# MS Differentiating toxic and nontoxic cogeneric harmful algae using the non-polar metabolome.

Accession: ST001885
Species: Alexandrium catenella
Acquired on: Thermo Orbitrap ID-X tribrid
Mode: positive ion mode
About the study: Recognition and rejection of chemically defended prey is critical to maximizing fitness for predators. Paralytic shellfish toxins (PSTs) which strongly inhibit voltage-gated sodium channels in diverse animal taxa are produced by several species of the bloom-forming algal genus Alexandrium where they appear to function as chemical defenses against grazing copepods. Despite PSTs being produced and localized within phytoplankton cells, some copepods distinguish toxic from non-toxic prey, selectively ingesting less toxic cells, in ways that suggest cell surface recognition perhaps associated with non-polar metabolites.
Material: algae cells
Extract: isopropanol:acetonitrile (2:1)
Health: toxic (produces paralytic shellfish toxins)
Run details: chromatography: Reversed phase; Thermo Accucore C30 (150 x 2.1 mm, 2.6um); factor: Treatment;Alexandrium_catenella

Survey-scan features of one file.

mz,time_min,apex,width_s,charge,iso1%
822.529,2.68,7.0e5,6,-,-
954.666,2.68,5.9e5,4,1,63
698.542,2.68,5.4e5,3,-,-
969.497,2.68,5.1e5,4,1,44
875.584,2.68,4.3e5,4,1,67
615.455,2.68,3.9e5,5,-,-
922.605,2.68,3.7e5,3,-,-
368.425,2.69,3.1e6,4,1,27
828.599,2.69,1.2e6,4,1,51
862.641,2.69,1.1e6,3,1,46
783.433,2.69,6.1e5,5,-,-
1803.072,2.69,4.8e5,3,2,153
896.646,2.69,4.7e5,6,-,-
880.539,2.69,4.1e5,3,-,-
808.573,2.69,3.9e5,3,-,-
708.484,2.69,3.7e5,9,1,43
748.536,2.70,4.3e6,3,1,43
628.478,2.70,3.6e6,4,1,38
902.509,2.70,9.9e5,3,1,59
593.442,2.70,7.1e5,3,2,38
643.436,2.70,5.5e5,3,-,-
611.452,2.70,3.8e5,3,1,40
655.489,2.70,3.8e5,3,-,-
730.583,2.71,2.6e6,3,1,42
656.510,2.71,1.9e6,3,1,38
633.434,2.71,1.8e6,4,1,37
698.557,2.71,1.2e6,3,1,58
712.572,2.71,9.6e5,3,1,35
783.575,2.71,8.1e5,3,1,52
803.544,2.71,7.2e5,3,1,38
810.573,2.71,6.4e5,10,1,64
724.557,2.71,6.4e5,3,1,45
798.588,2.71,5.4e5,6,1,57
654.515,2.71,5.1e5,3,1,52
1021.511,2.71,4.6e5,4,1,47
582.407,2.71,4.5e5,5,-,-
472.436,2.71,4.1e5,3,-,-
770.557,2.71,3.8e5,3,1,51
393.298,2.72,2.6e6,3,1,21
866.635,2.72,2.4e6,3,1,58
478.389,2.72,2.4e6,2,1,40
492.405,2.72,1.3e6,3,1,42
458.420,2.72,9.3e5,3,1,26
279.159,2.72,8.6e5,4,-,-
259.190,2.72,5.5e5,7,-,-
800.567,2.72,4.6e5,3,1,73
688.494,2.72,4.1e5,5,1,39
730.526,2.73,1.6e6,4,1,41
388.342,2.73,1.1e6,6,1,29
770.668,2.73,8.8e5,2,1,56
978.667,2.73,8.0e5,4,1,68
434.384,2.73,7.8e5,3,-,-
1314.863,2.73,4.0e5,3,-,-
708.416,2.74,2.8e6,3,1,45
769.574,2.74,2.7e6,2,-,-
746.596,2.74,2.5e6,3,-,-
666.369,2.74,2.4e6,3,1,41
722.431,2.74,2.2e6,3,1,39
864.656,2.74,1.9e6,4,1,49
625.425,2.74,1.4e6,6,1,47
764.606,2.74,1.3e6,3,-,-
402.338,2.74,1.2e6,2,-,-
768.578,2.74,6.8e5,2,-,-
788.678,2.74,6.7e5,2,-,-
610.489,2.74,5.3e5,4,1,40
341.305,2.74,4.9e5,3,-,-
647.450,2.74,4.2e5,3,-,-
1276.705,2.74,4.1e5,3,1,77
643.293,2.75,3.1e6,2,1,46
621.311,2.75,2.7e6,3,1,38
578.445,2.75,1.5e6,3,1,54
396.347,2.75,1.4e6,4,1,32
741.640,2.75,1.3e6,3,-,-
759.651,2.75,1.3e6,3,-,-
739.606,2.75,1.3e6,2,-,-
359.316,2.75,8.4e5,4,1,25
714.552,2.75,7.0e5,3,-,-
376.342,2.75,6.8e5,4,-,-
445.382,2.75,5.4e5,2,-,-
764.568,2.75,3.9e5,3,1,41
1036.772,2.75,3.7e5,2,-,-
850.604,2.75,1.5e6,4,1,43
1150.794,2.75,1.2e6,3,1,91
772.500,2.75,1.1e6,3,1,57
680.531,2.75,5.1e5,5,1,50
694.466,2.75,4.6e5,2,-,-
758.578,2.75,4.2e5,4,-,-
660.462,2.75,4.1e5,3,-,-
732.541,2.76,1.8e6,3,-,-
904.524,2.76,1.0e6,4,1,63
850.560,2.77,3.2e6,4,1,59
733.545,2.77,1.4e6,3,-,-
977.593,2.78,1.9e6,3,-,-
868.594,2.78,1.7e6,4,1,76
173.448,2.78,1.2e6,4,-,-
848.625,2.78,9.6e5,3,1,81
622.447,2.78,4.9e5,4,-,-
790.784,2.78,4.9e5,3,-,-
778.290,2.78,4.5e5,3,-,-
798.515,2.78,4.3e5,4,1,46
642.494,2.78,4.1e5,7,-,-
854.578,2.79,2.5e6,4,1,53
767.474,2.79,2.4e6,4,1,46
811.511,2.79,2.0e6,4,1,46
1520.943,2.79,1.4e6,3,1,102
878.636,2.79,1.1e6,4,1,42
805.429,2.79,8.3e5,6,1,44
810.515,2.79,6.7e5,3,-,-
854.509,2.79,6.6e5,3,1,52
749.462,2.79,5.9e5,4,1,76
587.410,2.79,5.5e5,3,-,-
830.541,2.79,5.1e5,4,-,-
831.545,2.79,5.1e5,3,-,-
956.682,2.80,3.7e6,4,1,68
794.556,2.80,2.6e6,3,1,52
756.541,2.80,2.1e6,3,1,47
810.496,2.80,1.8e6,6,1,49
819.608,2.80,7.1e5,4,-,-
842.599,2.80,6.4e5,3,-,-
843.603,2.80,6.3e5,2,-,-
809.500,2.80,4.5e5,4,-,-
1577.965,2.80,4.3e5,3,-,-
834.588,2.81,2.9e6,4,1,57
728.567,2.81,2.7e6,4,1,51
800.567,2.81,8.1e5,4,-,-
886.583,2.81,7.1e5,5,1,75
896.601,2.81,3.7e5,2,-,-
934.641,2.82,1.7e6,3,1,51
598.468,2.82,1.7e6,4,1,44
786.551,2.82,1.7e6,3,1,48
979.539,2.82,1.2e6,5,1,76
478.389,2.82,9.9e5,4,1,28
806.557,2.82,9.4e5,3,1,73
847.554,2.82,5.1e5,2,-,-
1002.615,2.82,3.9e5,4,-,-
416.373,2.83,2.4e6,4,1,28
360.326,2.83,1.2e6,3,1,21
950.584,2.83,1.0e6,3,1,63
437.345,2.83,5.8e5,4,-,-
636.505,2.83,5.7e5,3,1,46
962.672,2.83,5.4e5,2,-,-
864.575,2.83,5.4e5,3,1,61
894.667,2.83,4.4e5,3,-,-
1200.850,2.83,3.7e5,5,1,104
874.640,2.84,1.0e6,4,-,-
550.468,2.84,6.5e5,3,-,-
801.571,2.84,5.4e5,3,-,-
425.447,2.84,4.2e5,3,-,-
734.557,2.85,4.6e5,5,-,-
850.583,2.86,1.2e6,4,1,62
774.516,2.86,9.4e5,3,1,55
1761.125,2.86,5.5e5,4,-,-
706.526,2.86,4.6e5,3,1,54
463.378,2.86,4.1e5,3,-,-
1568.053,2.86,2.6e6,4,1,94
340.357,2.86,2.6e6,2,1,27
750.552,2.86,2.4e6,4,1,50
784.573,2.86,1.9e6,4,-,-
868.651,2.86,1.4e6,4,1,41
988.664,2.86,1.1e6,5,1,86
635.467,2.86,8.3e5,4,-,-
1377.969,2.86,7.9e5,4,1,87
1585.080,2.86,5.8e5,4,1,127
1935.666,2.86,4.0e5,4,1,109
607.436,2.87,2.3e6,4,1,41
333.242,2.87,1.4e6,4,1,34
769.489,2.87,1.0e6,3,1,43
1046.678,2.87,9.3e5,3,1,68
856.594,2.87,8.9e5,4,1,44
762.552,2.87,5.8e5,4,1,39
609.487,2.87,5.7e5,4,1,38
870.609,2.87,5.3e5,4,-,-
1551.025,2.87,4.7e5,4,1,87
1183.914,2.87,3.9e5,3,-,-
1554.997,2.88,3.0e6,4,1,99
173.449,2.88,6.9e5,4,-,-
574.468,2.88,6.5e5,4,-,-
574.450,2.88,4.1e5,4,-,-
1004.631,2.89,3.3e6,5,1,60
866.672,2.89,3.0e6,4,1,65
744.541,2.89,2.8e6,3,1,46
1559.952,2.89,2.2e6,4,1,99
1750.037,2.89,9.9e5,4,1,104
785.576,2.89,9.3e5,7,-,-
938.672,2.89,7.7e5,3,1,63
988.599,2.89,7.1e5,3,-,-
1760.624,2.89,6.5e5,2,-,-
1060.693,2.89,6.4e5,4,1,92
754.604,2.89,6.1e5,3,-,-
733.566,2.89,5.2e5,3,-,-
732.562,2.89,5.0e5,3,-,-
905.575,2.89,4.8e5,3,1,62
828.545,2.89,3.9e5,4,-,-
930.540,2.89,3.7e5,3,1,57
908.625,2.90,7.4e5,3,1,52
1940.120,2.90,7.3e5,3,1,82
676.492,2.90,5.3e5,3,-,-
840.641,2.90,5.2e5,3,1,67
974.649,2.90,4.0e5,3,-,-
880.651,2.91,4.2e6,3,1,53
818.605,2.91,3.1e6,3,1,18
824.523,2.91,2.6e6,3,1,55
788.567,2.91,2.4e6,3,-,-
776.568,2.91,2.3e6,3,1,50
1000.599,2.91,1.7e6,3,1,45
975.667,2.91,1.2e6,3,-,-
898.662,2.91,5.1e5,7,-,-
810.516,2.91,4.7e5,2,-,-
975.652,2.91,4.7e5,3,-,-
830.578,2.92,7.8e5,3,1,61
478.389,2.92,7.3e5,7,1,28
458.420,2.92,4.8e5,3,-,-
681.368,2.92,4.1e5,3,-,-
436.342,2.93,1.3e6,6,1,27
416.373,2.93,1.1e6,3,-,-
826.583,2.93,6.6e5,2,-,-
936.656,2.93,5.5e5,6,1,62
492.405,2.93,4.1e5,7,-,-
773.576,2.94,4.7e5,4,1,39
875.636,2.95,2.1e6,3,1,52
937.557,2.95,1.1e6,3,1,57
952.687,2.95,8.1e5,3,1,66
952.599,2.95,7.4e5,4,1,76
785.448,2.95,5.2e5,3,1,46
413.266,2.95,4.7e5,4,-,-
391.366,2.96,2.3e6,3,1,24
796.615,2.96,1.6e6,3,1,40
414.442,2.96,1.5e6,4,1,28
759.661,2.96,1.4e6,6,1,54
413.421,2.96,1.4e6,4,1,29
759.743,2.96,1.3e6,3,1,49
506.441,2.96,1.0e6,3,1,26
960.633,2.96,9.9e5,2,1,57
932.602,2.96,9.6e5,4,1,63
871.620,2.97,1.5e6,4,1,59
710.578,2.97,1.2e6,3,1,45
442.473,2.97,1.0e6,4,1,33
781.643,2.97,4.0e5,3,1,59
836.604,2.98,3.7e6,4,1,47
788.531,2.98,1.7e6,3,1,56
720.541,2.99,2.8e6,5,1,45
852.599,2.99,9.3e5,3,1,70
726.552,2.99,8.0e5,6,-,-
1185.863,2.99,4.0e5,3,-,-
1611.984,3.00,4.4e6,3,1,95
1163.881,3.00,1.8e6,3,1,102
706.719,3.00,1.8e6,4,1,52
732.541,3.00,1.1e6,3,1,42
795.505,3.00,8.3e5,3,1,53
762.531,3.00,7.1e5,4,1,43
833.460,3.00,7.1e5,3,1,48
762.552,3.00,3.7e5,2,-,-
1002.615,3.01,3.1e6,3,1,57
752.567,3.01,2.9e6,3,1,39
633.452,3.01,2.6e6,3,1,44
839.542,3.01,1.7e6,3,-,-
600.484,3.01,1.7e6,3,1,50
882.609,3.01,1.4e6,3,1,45
838.527,3.01,1.3e6,4,1,55
331.227,3.01,7.7e5,3,-,-
829.595,3.01,7.2e5,4,1,47
359.258,3.01,6.8e5,3,-,-
830.587,3.01,6.5e5,3,-,-
853.559,3.01,4.5e5,3,-,-
801.553,3.02,4.3e6,3,1,61
856.524,3.02,2.9e6,5,1,56
752.589,3.02,2.1e6,3,1,44
508.556,3.02,1.5e6,2,1,37
1751.053,3.02,1.3e6,3,1,102
829.584,3.02,7.1e5,3,-,-
878.636,3.02,7.1e5,3,1,59
419.316,3.02,5.1e5,11,-,-
815.586,3.02,5.0e5,3,-,-
746.536,3.02,4.8e5,3,1,41
961.511,3.02,4.7e5,6,1,75
736.573,3.03,1.4e6,3,1,71
670.525,3.03,1.4e6,4,1,44
1550.990,3.03,1.1e6,2,1,70
896.625,3.03,8.3e5,4,1,90
828.599,3.04,6.4e5,4,-,-
746.578,3.04,5.5e5,4,1,58
666.552,3.05,1.9e6,4,1,44
882.667,3.05,1.3e6,2,1,65
776.568,3.05,5.5e5,3,-,-
324.326,3.05,4.0e5,4,-,-
690.530,3.05,3.9e5,5,1,40
684.541,3.06,2.8e6,3,1,34
830.509,3.06,2.4e6,3,1,49
761.448,3.06,1.0e6,3,1,36
880.651,3.06,9.9e5,6,1,73
978.615,3.06,9.6e5,4,1,61
662.499,3.06,5.8e5,6,-,-
784.524,3.06,5.5e5,4,-,-
758.557,3.07,4.1e6,4,1,49
656.510,3.07,2.6e6,6,1,53
726.588,3.07,1.8e6,6,1,45
740.604,3.07,1.5e6,4,1,44
777.571,3.07,4.7e5,3,-,-
312.326,3.08,9.8e5,4,-,-
614.499,3.08,9.2e5,3,-,-
675.676,3.08,8.6e5,4,1,34
661.465,3.08,8.4e5,3,1,31
615.503,3.08,6.3e5,2,-,-
1066.652,3.09,2.6e6,4,1,57
338.342,3.09,1.9e6,4,1,17
868.570,3.09,9.5e5,3,-,-
789.534,3.09,7.1e5,5,1,29
824.565,3.09,6.4e5,3,-,-
413.266,3.09,5.3e5,2,-,-
462.415,3.09,4.6e5,2,-,-
708.562,3.09,1.8e6,4,1,35
682.525,3.09,4.8e5,9,1,49
350.342,3.09,4.6e5,4,-,-
742.562,3.10,5.4e5,5,-,-
742.583,3.10,5.0e5,6,1,58
1611.059,3.12,4.1e6,2,1,103
760.573,3.12,3.1e6,3,1,48
1439.022,3.12,2.7e6,3,1,83
1616.014,3.12,2.1e6,3,1,145
635.467,3.12,1.9e6,2,1,43
173.448,3.12,1.5e6,5,-,-
600.483,3.12,1.3e6,4,-,-
840.543,3.12,9.0e5,3,1,46
792.897,3.12,8.2e5,4,-,-
884.625,3.12,8.2e5,4,-,-
333.242,3.12,7.6e5,4,-,-
780.354,3.12,7.6e5,4,-,-
784.572,3.12,7.3e5,7,1,58
720.518,3.12,7.2e5,3,-,-
898.640,3.12,6.9e5,4,-,-
768.539,3.12,6.7e5,3,-,-
835.476,3.12,6.5e5,3,-,-
796.572,3.12,6.5e5,4,-,-
772.564,3.12,5.4e5,4,-,-
646.504,3.12,4.0e5,8,-,-
670.468,3.13,1.7e6,4,1,47
173.449,3.13,1.2e6,4,-,-
876.656,3.13,7.0e5,6,1,57
797.520,3.13,6.0e5,3,-,-
887.489,3.13,4.3e5,5,-,-
1850.509,3.13,3.9e5,3,-,-
622.525,3.14,4.3e6,3,1,38
740.546,3.14,7.4e5,4,-,-
698.499,3.15,7.4e5,3,-,-
826.546,3.15,5.4e5,2,-,-
1028.630,3.16,8.0e5,4,1,61
838.546,3.17,3.3e6,4,1,75
587.410,3.17,1.3e6,3,-,-
643.376,3.17,9.0e5,4,1,42
406.217,3.17,4.2e5,5,-,-
844.629,3.17,3.9e5,6,-,-
605.420,3.18,2.3e6,4,1,35
1231.815,3.18,1.7e6,3,1,77
938.672,3.18,1.3e6,10,1,60
649.458,3.18,1.2e6,3,1,40
383.400,3.18,1.1e6,3,1,22
331.227,3.18,1.1e6,3,1,23
843.502,3.18,8.1e5,3,1,61
787.464,3.18,7.9e5,4,1,55
931.649,3.18,7.0e5,6,1,23
888.635,3.19,2.7e6,3,1,61
812.604,3.19,2.2e6,3,1,57
906.538,3.19,1.4e6,3,1,70
870.588,3.19,9.7e5,4,1,46
930.646,3.19,6.8e5,8,-,-
928.599,3.19,6.1e5,3,1,48
810.540,3.19,4.3e5,4,-,-
795.502,3.20,2.6e6,3,1,50
664.536,3.20,2.0e6,3,1,33
1228.866,3.20,8.2e5,3,1,80
478.389,3.20,7.8e5,5,-,-
670.504,3.20,7.2e5,6,-,-
976.664,3.20,6.9e5,3,1,52
743.471,3.20,6.1e5,2,-,-
814.583,3.20,1.0e6,3,1,59
830.614,3.20,9.9e5,9,1,59
818.578,3.20,7.2e5,3,1,63
642.473,3.20,6.3e5,11,-,-
738.515,3.21,2.3e6,4,1,41
1116.668,3.21,7.8e5,4,-,-
565.404,3.21,4.1e5,3,-,-
842.615,3.22,6.1e5,4,-,-
1016.636,3.23,1.7e6,3,1,40
895.087,3.23,7.2e5,2,-,-
879.978,3.23,6.2e5,4,-,-
1766.182,3.24,1.2e6,3,1,158
865.322,3.24,6.6e5,3,-,-
762.589,3.24,5.7e5,3,-,-
962.573,3.24,4.2e5,4,-,-
866.310,3.24,4.0e5,3,-,-
838.619,3.24,3.7e5,3,-,-
728.567,3.25,2.2e6,3,1,30
788.604,3.26,2.9e6,3,1,35
377.284,3.26,6.4e5,3,-,-
627.531,3.27,5.9e5,6,-,-
882.666,3.28,5.8e5,5,-,-
674.520,3.29,2.8e6,4,1,34
173.448,3.29,2.1e6,6,-,-
766.504,3.29,1.7e6,4,-,-
1555.630,3.29,1.4e6,3,-,-
